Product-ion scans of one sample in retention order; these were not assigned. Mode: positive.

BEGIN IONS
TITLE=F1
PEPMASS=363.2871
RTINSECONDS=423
363.2883 100
361.1557 3
347.2616 4
323.2845 4
214.1867 4
162.1037 3
138.0625 4
137.1389 6
134.0708 3
114.9497 5
END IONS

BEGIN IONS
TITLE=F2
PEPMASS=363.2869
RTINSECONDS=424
363.2869 100
361.2846 19
353.1972 11
347.2342 23
344.2025 16
305.2510 12
294.2870 13
266.2539 11
161.1366 16
100.9303 18
END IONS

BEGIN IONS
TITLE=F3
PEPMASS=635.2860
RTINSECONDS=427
635.2858 100
576.2660 13
575.2660 42
547.2693 15
475.2119 20
474.2061 16
447.2195 15
446.2088 13
445.2014 14
431.1886 19
END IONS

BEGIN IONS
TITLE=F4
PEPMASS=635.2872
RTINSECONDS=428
635.2877 100
576.2680 15
575.2661 39
547.2673 15
475.2106 16
474.2061 13
447.2171 11
446.2122 11
445.2016 14
431.1869 14
END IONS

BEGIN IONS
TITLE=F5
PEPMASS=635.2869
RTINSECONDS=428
635.2883 100
576.2700 9
575.2642 29
547.2690 18
475.2120 12
474.2036 10
446.2071 9
445.2007 9
431.1882 15
419.2223 9
END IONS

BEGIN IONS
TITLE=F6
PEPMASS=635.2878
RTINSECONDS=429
635.2856 100
576.2679 15
575.2644 43
547.2598 18
519.2373 13
475.2084 16
447.2195 16
446.2024 15
417.1731 13
403.1957 13
END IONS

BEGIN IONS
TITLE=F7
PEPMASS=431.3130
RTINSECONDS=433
431.3125 100
414.3447 4
413.3605 1
413.3004 2
411.3148 1
206.1227 1
189.0923 1
166.0906 2
165.0897 12
97.0623 1
END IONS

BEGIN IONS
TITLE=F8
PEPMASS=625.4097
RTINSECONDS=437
622.0341 17
589.4058 13
313.2777 12
299.2602 76
285.2387 59
271.2267 20
257.2163 15
243.1948 47
230.1833 14
229.1792 100
END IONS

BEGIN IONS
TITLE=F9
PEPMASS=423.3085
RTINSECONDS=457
423.3102 100
421.2125 15
295.2556 13
253.1757 12
189.1608 20
178.9799 12
178.1654 11
165.0914 24
153.0728 12
149.1305 24
END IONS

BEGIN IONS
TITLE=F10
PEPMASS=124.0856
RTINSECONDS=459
124.0850 100
107.0600 9
END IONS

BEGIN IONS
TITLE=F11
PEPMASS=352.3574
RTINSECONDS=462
352.3615 100
253.1062 8
170.1492 9
149.1270 9
114.0931 12
101.0623 9
97.1004 11
85.1010 11
83.0845 11
75.0240 12
END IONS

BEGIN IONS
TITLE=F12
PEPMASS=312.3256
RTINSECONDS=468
312.3232 100
275.2744 7
135.0816 12
105.0674 10
102.0916 11
99.0776 11
83.0445 6
END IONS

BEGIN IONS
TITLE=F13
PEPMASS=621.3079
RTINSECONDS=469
621.3093 100
562.2897 16
561.2877 38
533.2534 12
461.2344 16
460.2246 19
447.2188 15
446.2069 12
445.2033 15
431.1855 13
END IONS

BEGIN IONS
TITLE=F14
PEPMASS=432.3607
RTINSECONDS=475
432.3560 20
415.3495 10
192.1112 7
191.1076 100
189.0942 9
173.0995 8
164.0823 24
163.1146 7
151.0737 15
145.1046 8
END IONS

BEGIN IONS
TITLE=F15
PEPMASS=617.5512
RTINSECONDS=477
617.5493 100
562.2913 37
561.2814 90
533.2480 28
461.2320 50
460.2257 66
445.2035 73
431.1841 27
95.0863 34
81.0689 29
END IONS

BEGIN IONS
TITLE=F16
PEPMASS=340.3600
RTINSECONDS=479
340.3572 100
338.1038 11
285.2878 8
284.2983 30
251.0883 11
189.2319 10
170.1460 9
102.9481 8
88.0724 7
83.0866 14
END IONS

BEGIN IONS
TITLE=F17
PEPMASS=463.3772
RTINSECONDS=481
463.3749 61
445.3716 43
417.3725 27
347.3322 21
319.2954 26
167.0681 42
161.1275 18
151.0735 21
139.0742 100
120.0815 21
END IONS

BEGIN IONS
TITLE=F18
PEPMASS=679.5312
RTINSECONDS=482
540.5253 10
539.5173 25
538.5186 100
521.5214 6
520.5015 9
520.1375 5
326.3017 16
308.2941 10
284.2928 6
95.0852 9
END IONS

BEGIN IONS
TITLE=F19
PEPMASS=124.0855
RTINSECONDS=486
124.0849 100
107.0597 7
83.0591 11
END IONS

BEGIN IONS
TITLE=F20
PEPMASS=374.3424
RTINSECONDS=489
374.3446 100
251.1412 9
154.1226 14
138.1133 15
138.0904 20
136.1046 10
124.1119 13
112.0669 17
81.0735 9
81.0321 10
END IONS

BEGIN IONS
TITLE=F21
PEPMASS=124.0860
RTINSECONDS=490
124.0852 100
83.0586 15
END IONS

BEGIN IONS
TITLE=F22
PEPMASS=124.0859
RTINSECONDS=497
124.0851 100
124.0471 16
123.1441 9
123.0844 19
END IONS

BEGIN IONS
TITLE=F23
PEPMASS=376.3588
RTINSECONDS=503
376.3594 100
235.0821 5
222.1885 6
205.1549 5
193.0967 7
166.1287 7
95.0841 14
93.0667 6
86.0933 6
84.0774 5
END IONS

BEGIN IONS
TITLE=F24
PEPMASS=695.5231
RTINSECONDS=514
695.5275 100
553.5413 29
552.5358 73
534.5303 13
326.3071 9
322.2415 11
321.2417 44
308.3076 7
284.2914 7
97.1003 7
END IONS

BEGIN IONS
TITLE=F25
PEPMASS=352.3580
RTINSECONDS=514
352.3579 100
350.2379 1
291.1528 4
278.1279 2
225.1147 4
181.0779 4
171.0914 3
122.1037 4
86.0961 14
85.1056 5
END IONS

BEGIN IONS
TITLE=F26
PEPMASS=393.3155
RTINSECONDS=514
393.3183 100
269.1869 30
268.1841 18
254.1620 12
253.1574 23
183.1200 17
145.1076 14
131.0851 9
98.0990 9
83.0819 14
END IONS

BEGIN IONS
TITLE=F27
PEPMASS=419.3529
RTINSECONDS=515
419.3536 63
154.0561 6
153.0539 100
141.0563 2
125.0578 18
111.0432 2
END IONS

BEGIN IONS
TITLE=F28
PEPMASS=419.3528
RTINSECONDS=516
419.3529 100
154.0565 5
153.0542 69
141.0544 2
125.0581 4
END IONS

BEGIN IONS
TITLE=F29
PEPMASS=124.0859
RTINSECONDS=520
124.0852 100
97.0718 5
84.0547 6
END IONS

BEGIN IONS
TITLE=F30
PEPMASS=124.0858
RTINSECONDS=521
124.0866 100
124.0614 3
123.9613 11
123.0807 3
123.0659 3
END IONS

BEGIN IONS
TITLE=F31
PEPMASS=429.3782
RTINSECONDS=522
429.3786 100
233.1562 4
219.1417 6
205.1245 7
191.1091 6
177.0929 5
166.0955 4
165.0924 57
163.1145 11
149.0975 4
END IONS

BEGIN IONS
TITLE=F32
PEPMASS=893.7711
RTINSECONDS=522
430.3810 30
429.3779 100
233.1573 3
219.1389 5
205.1227 5
191.1105 4
177.0923 6
166.0966 4
165.0923 35
163.1137 7
END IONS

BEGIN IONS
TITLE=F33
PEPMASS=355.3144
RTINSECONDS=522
355.3134 100
351.2821 6
340.2902 9
200.1319 8
199.1256 16
188.1243 8
187.1245 49
186.1190 15
172.0972 8
171.0955 6
END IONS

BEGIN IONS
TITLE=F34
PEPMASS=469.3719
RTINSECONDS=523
469.3730 100
467.2724 8
398.2543 9
381.2339 9
277.2631 7
214.2074 7
212.0633 10
187.0256 7
155.0677 7
136.1144 9
END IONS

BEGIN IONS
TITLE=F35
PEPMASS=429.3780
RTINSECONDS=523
429.3777 100
303.2350 4
261.1870 4
219.1391 6
205.1249 10
191.1086 6
177.0939 9
166.0945 4
165.0923 67
163.1124 14
END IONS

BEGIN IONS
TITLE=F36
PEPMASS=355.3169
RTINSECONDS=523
355.3163 100
353.3016 10
215.1629 11
213.1421 12
201.1407 15
188.1285 13
187.1229 60
186.1133 15
185.1068 17
172.1590 9
END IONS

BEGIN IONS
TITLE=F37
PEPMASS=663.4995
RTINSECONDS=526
663.4983 100
645.4963 4
577.4814 4
576.4698 12
435.2854 7
422.2779 5
421.2752 15
403.2534 5
348.2558 5
334.2357 4
END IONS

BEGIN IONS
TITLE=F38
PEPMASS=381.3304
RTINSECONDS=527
381.3317 100
366.3087 4
213.1396 3
199.1237 8
188.1281 3
187.1259 18
186.1183 5
185.1056 5
171.0928 3
123.0400 3
END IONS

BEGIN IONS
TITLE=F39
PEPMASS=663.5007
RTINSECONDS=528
663.5038 100
576.4608 13
536.1938 7
435.2780 10
421.2681 8
403.2593 10
334.2382 10
220.1800 7
151.0796 6
128.0323 10
END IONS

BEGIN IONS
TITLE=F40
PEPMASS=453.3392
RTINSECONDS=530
453.3405 79
251.1772 2
205.0596 3
188.0447 6
187.0386 100
176.0847 2
END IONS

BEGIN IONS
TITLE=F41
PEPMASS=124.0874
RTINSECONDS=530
124.0872 100
83.0567 6
END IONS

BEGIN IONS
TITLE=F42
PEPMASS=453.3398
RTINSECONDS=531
453.3398 75
205.0490 6
188.0410 8
187.0389 100
END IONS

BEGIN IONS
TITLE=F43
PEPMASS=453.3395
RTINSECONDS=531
453.3404 79
205.0494 7
188.0414 10
187.0385 100
END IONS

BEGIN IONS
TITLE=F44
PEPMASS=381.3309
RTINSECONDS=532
381.3299 100
213.1417 9
200.1259 11
199.1217 19
187.1243 68
186.1173 24
185.1093 9
174.1235 8
172.1011 9
171.0905 7
END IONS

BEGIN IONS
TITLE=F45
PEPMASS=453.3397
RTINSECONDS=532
453.3391 86
205.0491 7
188.0427 3
187.0384 100
END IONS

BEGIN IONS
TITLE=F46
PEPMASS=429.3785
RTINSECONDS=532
429.3757 58
219.1434 11
191.1131 12
167.0697 29
166.0966 10
165.0926 100
163.1140 13
151.0753 16
149.0979 18
119.0830 11
END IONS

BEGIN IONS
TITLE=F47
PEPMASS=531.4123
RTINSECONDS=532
431.3907 27
430.3933 20
265.1108 49
165.0911 100
164.0822 15
153.0899 10
149.0968 10
137.0953 13
97.1023 8
83.0866 7
END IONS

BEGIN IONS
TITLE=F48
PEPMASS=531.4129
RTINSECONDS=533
513.4003 9
431.3904 29
430.3878 57
266.1098 8
265.1104 100
166.0956 8
165.0928 95
164.0894 7
153.0933 6
149.0986 11
END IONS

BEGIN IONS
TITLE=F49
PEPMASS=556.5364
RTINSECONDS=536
556.5385 44
540.5336 8
539.5311 36
538.5272 100
521.5172 10
520.5149 25
288.2940 12
270.2817 35
252.2724 16
240.2722 7
END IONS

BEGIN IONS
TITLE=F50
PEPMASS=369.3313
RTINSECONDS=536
369.3321 100
354.3155 8
227.1593 7
213.1436 8
199.1322 7
199.1169 7
188.1310 12
187.1237 73
186.1155 15
131.0723 6
END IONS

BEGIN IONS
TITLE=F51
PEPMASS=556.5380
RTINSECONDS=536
556.5379 38
539.5294 31
538.5284 100
521.5150 7
520.5170 21
288.2935 7
271.2846 9
270.2814 29
252.2701 20
240.2727 10
END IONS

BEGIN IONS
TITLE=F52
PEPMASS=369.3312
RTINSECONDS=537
369.3317 100
213.1392 2
200.1336 3
199.1230 3
188.1290 2
187.1243 22
186.1163 3
185.1085 2
172.0995 2
171.0918 3
END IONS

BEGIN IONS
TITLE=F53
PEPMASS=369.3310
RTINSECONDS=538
369.3313 100
213.1447 2
200.1324 1
199.1261 3
187.1245 16
186.1150 3
185.1058 1
174.1172 1
172.1003 2
171.0946 2
END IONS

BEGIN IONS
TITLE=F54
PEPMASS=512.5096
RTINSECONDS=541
512.5095 29
495.5052 30
494.5002 100
476.4879 9
288.2926 7
270.2815 36
252.2721 28
242.2507 16
240.2695 6
95.0846 5
END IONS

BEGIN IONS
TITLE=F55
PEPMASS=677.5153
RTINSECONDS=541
677.5146 100
675.5203 4
659.5071 2
615.5130 3
591.4886 4
590.4851 13
436.2951 5
435.2861 17
348.2508 4
128.0281 2
END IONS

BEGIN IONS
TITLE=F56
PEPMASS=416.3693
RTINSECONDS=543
416.3692 81
219.1403 6
191.1072 18
177.0942 14
153.0850 4
152.0807 7
151.0759 100
150.0666 10
137.0602 6
123.0809 7
END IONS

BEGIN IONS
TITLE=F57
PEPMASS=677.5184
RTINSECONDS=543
677.5172 100
659.5088 2
615.5137 2
591.4893 5
590.4840 11
436.2977 3
435.2899 13
417.2793 2
348.2570 4
128.0306 4
END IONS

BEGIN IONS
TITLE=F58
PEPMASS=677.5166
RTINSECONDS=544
677.5165 100
675.5062 2
659.5043 3
615.4934 2
591.4832 4
590.4838 12
436.2852 3
435.2885 14
417.2811 3
348.2560 5
END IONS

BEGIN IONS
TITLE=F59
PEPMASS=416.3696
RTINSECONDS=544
416.3698 71
205.1257 7
191.1086 8
177.0900 6
152.0832 5
151.0751 100
142.0826 4
123.0818 7
122.0761 5
121.0641 4
END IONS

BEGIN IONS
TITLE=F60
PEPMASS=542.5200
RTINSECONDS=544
542.5212 22
526.5187 5
525.5136 22
524.5113 100
506.4978 12
272.2637 14
271.2879 5
270.2823 23
252.2712 17
240.2723 7
END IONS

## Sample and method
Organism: Homo sapiens
Instrument: maXis
Extract: methanol-water (1:1)
Method: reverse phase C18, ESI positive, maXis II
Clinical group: healthy
Material: feces
Project: twin study
Tags: fecal, NAFLD, twins
